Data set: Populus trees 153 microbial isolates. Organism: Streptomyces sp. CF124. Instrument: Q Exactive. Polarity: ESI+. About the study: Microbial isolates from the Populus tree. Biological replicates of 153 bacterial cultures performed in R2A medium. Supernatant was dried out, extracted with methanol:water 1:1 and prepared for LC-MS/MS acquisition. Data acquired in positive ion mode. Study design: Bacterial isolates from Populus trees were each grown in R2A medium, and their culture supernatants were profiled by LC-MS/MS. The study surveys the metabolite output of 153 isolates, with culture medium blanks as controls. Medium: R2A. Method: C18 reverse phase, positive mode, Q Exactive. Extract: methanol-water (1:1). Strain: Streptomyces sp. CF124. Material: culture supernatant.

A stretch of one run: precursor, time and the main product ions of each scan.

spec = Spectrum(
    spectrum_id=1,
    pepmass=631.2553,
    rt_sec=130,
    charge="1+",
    masses=[102.055, 110.071, 127.087, 129.102, 136.076, 155.081, 156.077, 169.134, 171.076, 171.113, 173.092, 173.128, 183.113, 183.149, 185.092, 187.108, 197.128, 199.108, 201.123, 203.103, 211.144, 213.087, 213.123, 215.139, 217.118, 226.118, 229.155, 244.129, 245.113, 247.128, 328.222, 485.255, 587.345, 608.805, 612.396, 631.257],
    heights=[1, 1, 1, 2, 1, 1, 1, 1, 1, 1, 1, 1, 1, 1, 1, 1, 1, 1, 1, 1, 1, 1, 1, 1, 1, 1, 1, 1, 1, 1, 1, 1, 1, 1, 1, 100]
)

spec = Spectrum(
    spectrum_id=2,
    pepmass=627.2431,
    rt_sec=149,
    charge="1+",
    masses=[129.102, 201.123, 225.032, 227.048, 239.047, 241.027, 243.043, 255.043, 257.058, 281.059, 293.058, 294.090, 295.037, 295.075, 297.053, 298.085, 299.069, 309.054, 310.085, 312.100, 313.048, 324.064, 324.101, 325.048, 326.116, 338.080, 342.075, 356.091, 380.126, 390.112, 394.106, 394.143, 405.123, 408.123, 509.192, 627.239],
    heights=[28, 23, 25, 26, 29, 28, 51, 22, 39, 42, 28, 23, 28, 45, 23, 25, 23, 35, 25, 31, 32, 46, 29, 23, 26, 29, 31, 34, 23, 24, 24, 22, 43, 40, 25, 100]
)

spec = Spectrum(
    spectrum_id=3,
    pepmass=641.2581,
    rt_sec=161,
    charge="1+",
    masses=[227.048, 237.032, 239.048, 241.027, 243.043, 255.043, 257.058, 281.058, 293.058, 294.090, 295.074, 300.119, 309.053, 310.084, 311.069, 312.100, 324.064, 324.101, 325.048, 326.117, 327.065, 338.080, 338.115, 339.064, 356.090, 364.132, 390.110, 394.142, 405.122, 408.122, 412.153, 413.203, 423.132, 431.214, 523.208, 641.254],
    heights=[14, 24, 27, 15, 19, 27, 33, 17, 22, 12, 47, 13, 24, 13, 18, 19, 13, 12, 15, 14, 12, 33, 14, 17, 30, 15, 15, 16, 19, 16, 16, 12, 17, 100, 18, 93]
)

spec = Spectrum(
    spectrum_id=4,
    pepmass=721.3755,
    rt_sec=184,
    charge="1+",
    masses=[110.071, 120.081, 129.102, 156.077, 187.108, 195.147, 201.123, 209.163, 237.160, 295.163, 305.111, 309.178, 336.192, 351.273, 377.252, 389.216, 391.196, 395.264, 396.266, 405.211, 406.215, 407.227, 477.268, 489.230, 491.209, 495.280, 505.227, 506.228, 576.299, 577.305, 623.328, 659.374, 660.377, 677.384, 678.388, 704.317],
    heights=[3, 4, 4, 3, 3, 39, 6, 9, 4, 25, 4, 5, 16, 5, 7, 4, 6, 8, 3, 49, 5, 3, 5, 3, 3, 10, 31, 5, 9, 4, 4, 98, 22, 100, 25, 5]
)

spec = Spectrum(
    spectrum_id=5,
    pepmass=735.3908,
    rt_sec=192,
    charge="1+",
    masses=[209.163, 210.166, 263.173, 291.167, 305.111, 308.195, 309.179, 310.182, 336.191, 365.289, 387.200, 389.217, 391.268, 405.211, 406.215, 409.279, 417.212, 423.221, 433.206, 463.289, 491.284, 505.227, 509.294, 590.316, 591.322, 647.410, 673.390, 674.393, 691.401, 692.403],
    heights=[45, 4, 2, 3, 2, 3, 26, 3, 4, 3, 4, 4, 8, 42, 5, 10, 2, 2, 5, 2, 5, 14, 9, 9, 3, 2, 85, 22, 100, 29]
)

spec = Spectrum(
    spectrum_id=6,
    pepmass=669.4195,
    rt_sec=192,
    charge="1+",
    masses=[100.039, 152.143, 168.102, 170.154, 185.128, 186.113, 201.123, 202.127, 229.155, 251.176, 269.186, 270.190, 283.129, 401.240, 402.243],
    heights=[2, 3, 3, 13, 16, 3, 25, 2, 3, 6, 100, 11, 6, 13, 2]
)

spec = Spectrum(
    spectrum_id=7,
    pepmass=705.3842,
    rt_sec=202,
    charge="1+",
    masses=[100.039, 165.102, 168.102, 201.123, 206.118, 277.155, 283.129, 305.150, 306.153, 401.240, 423.261, 505.266],
    heights=[3, 2, 4, 11, 27, 5, 4, 100, 10, 4, 2, 2]
)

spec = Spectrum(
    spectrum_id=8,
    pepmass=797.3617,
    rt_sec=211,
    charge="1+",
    masses=[168.102, 259.109, 281.059, 297.126, 309.053, 311.069, 313.048, 323.106, 329.116, 340.132, 341.116, 392.126, 394.143, 396.122, 404.127, 405.123, 410.138, 412.153, 422.137, 423.133, 424.139, 440.134, 505.211, 540.223, 561.225, 566.203, 605.214, 607.230, 608.234, 662.306, 690.304, 691.307, 708.314, 709.317, 752.304, 753.306],
    heights=[3, 3, 5, 7, 3, 2, 3, 3, 3, 2, 10, 3, 5, 4, 2, 4, 3, 11, 2, 3, 5, 4, 3, 3, 3, 8, 7, 68, 9, 3, 28, 6, 100, 26, 60, 16]
)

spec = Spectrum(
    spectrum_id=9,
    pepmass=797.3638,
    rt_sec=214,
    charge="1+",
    masses=[120.081, 168.102, 182.081, 217.082, 245.077, 255.043, 257.058, 281.059, 296.118, 297.126, 313.048, 329.149, 340.131, 341.116, 392.127, 394.143, 396.120, 405.123, 410.137, 412.153, 440.136, 469.191, 540.224, 561.223, 566.204, 605.213, 607.230, 608.233, 634.243, 662.308, 690.304, 691.307, 708.314, 709.317, 752.304, 753.305],
    heights=[9, 3, 3, 4, 12, 3, 3, 3, 3, 9, 3, 3, 3, 13, 3, 8, 3, 3, 3, 11, 4, 3, 3, 3, 5, 8, 77, 17, 3, 3, 31, 8, 100, 27, 57, 15]
)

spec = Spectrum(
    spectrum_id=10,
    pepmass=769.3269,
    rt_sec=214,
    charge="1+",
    masses=[168.102, 243.146, 259.110, 295.074, 297.126, 311.105, 313.049, 329.116, 340.131, 341.116, 354.074, 377.104, 392.127, 394.144, 396.122, 405.123, 405.211, 410.137, 412.154, 423.132, 424.140, 440.136, 561.224, 566.201, 605.212, 607.230, 608.234, 662.306, 690.303, 691.307, 707.375, 708.314, 709.317, 725.384, 752.304, 753.306],
    heights=[3, 6, 3, 4, 8, 3, 3, 5, 3, 12, 3, 3, 5, 7, 4, 4, 5, 5, 13, 3, 3, 5, 4, 4, 10, 81, 14, 5, 26, 7, 8, 100, 25, 12, 48, 12]
)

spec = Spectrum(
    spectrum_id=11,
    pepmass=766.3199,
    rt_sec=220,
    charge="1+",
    masses=[168.102, 237.032, 239.048, 255.043, 257.058, 293.058, 295.074, 296.082, 297.126, 309.053, 311.069, 311.106, 323.107, 327.064, 341.116, 391.119, 404.126, 406.143, 408.159, 410.137, 419.137, 422.137, 424.152, 426.169, 437.149, 438.156, 454.151, 575.240, 619.229, 621.246, 622.248, 704.319, 705.323, 722.330, 723.332, 766.319],
    heights=[5, 3, 3, 5, 6, 4, 13, 3, 8, 7, 4, 3, 4, 5, 10, 5, 3, 5, 5, 5, 4, 4, 4, 14, 4, 3, 4, 6, 11, 100, 22, 22, 6, 59, 16, 7]
)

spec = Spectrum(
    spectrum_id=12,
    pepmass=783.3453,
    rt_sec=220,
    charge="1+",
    masses=[168.102, 239.047, 255.043, 257.059, 295.074, 296.081, 297.126, 309.053, 327.064, 340.131, 341.116, 391.119, 406.142, 408.158, 410.138, 419.138, 422.136, 424.153, 426.168, 437.149, 438.158, 454.151, 540.223, 566.203, 575.240, 619.229, 620.235, 621.246, 622.248, 676.324, 704.319, 705.323, 722.330, 723.333, 766.319, 767.323],
    heights=[2, 2, 3, 3, 6, 2, 5, 3, 4, 2, 7, 5, 3, 3, 3, 4, 3, 3, 13, 3, 3, 3, 3, 5, 3, 9, 2, 100, 23, 3, 30, 10, 78, 22, 23, 7]
)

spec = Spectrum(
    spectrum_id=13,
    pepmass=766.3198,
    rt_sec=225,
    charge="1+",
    masses=[168.102, 255.043, 257.059, 259.111, 293.059, 295.074, 296.081, 297.126, 309.053, 311.069, 323.069, 323.105, 327.064, 329.117, 339.065, 340.132, 341.116, 376.132, 391.119, 406.142, 410.138, 419.138, 426.168, 437.149, 438.156, 454.151, 566.206, 575.242, 619.230, 621.246, 622.248, 704.319, 705.321, 722.329, 723.332, 766.316],
    heights=[5, 4, 4, 3, 4, 12, 3, 8, 7, 3, 3, 4, 4, 3, 4, 4, 11, 3, 4, 3, 4, 5, 13, 4, 3, 3, 3, 5, 11, 100, 21, 22, 9, 57, 16, 5]
)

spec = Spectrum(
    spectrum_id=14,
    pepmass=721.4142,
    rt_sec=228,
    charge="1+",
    masses=[168.102, 185.128, 201.123, 204.138, 219.134, 283.128, 301.140, 303.170, 304.174, 419.250, 420.253],
    heights=[2, 17, 20, 8, 16, 2, 4, 100, 12, 19, 3]
)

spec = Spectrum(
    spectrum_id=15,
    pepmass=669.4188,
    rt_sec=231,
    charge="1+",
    masses=[100.039, 168.102, 170.154, 185.128, 186.112, 201.123, 269.186, 270.189, 283.129, 387.297, 401.240],
    heights=[3, 2, 10, 21, 2, 25, 100, 9, 5, 2, 13]
)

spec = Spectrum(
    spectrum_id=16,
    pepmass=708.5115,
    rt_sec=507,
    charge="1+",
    masses=[123.042, 123.080, 439.203, 495.266, 496.269, 551.329, 552.332, 607.391, 608.394, 663.454, 664.457],
    heights=[2, 2, 6, 63, 10, 100, 22, 57, 17, 14, 5]
)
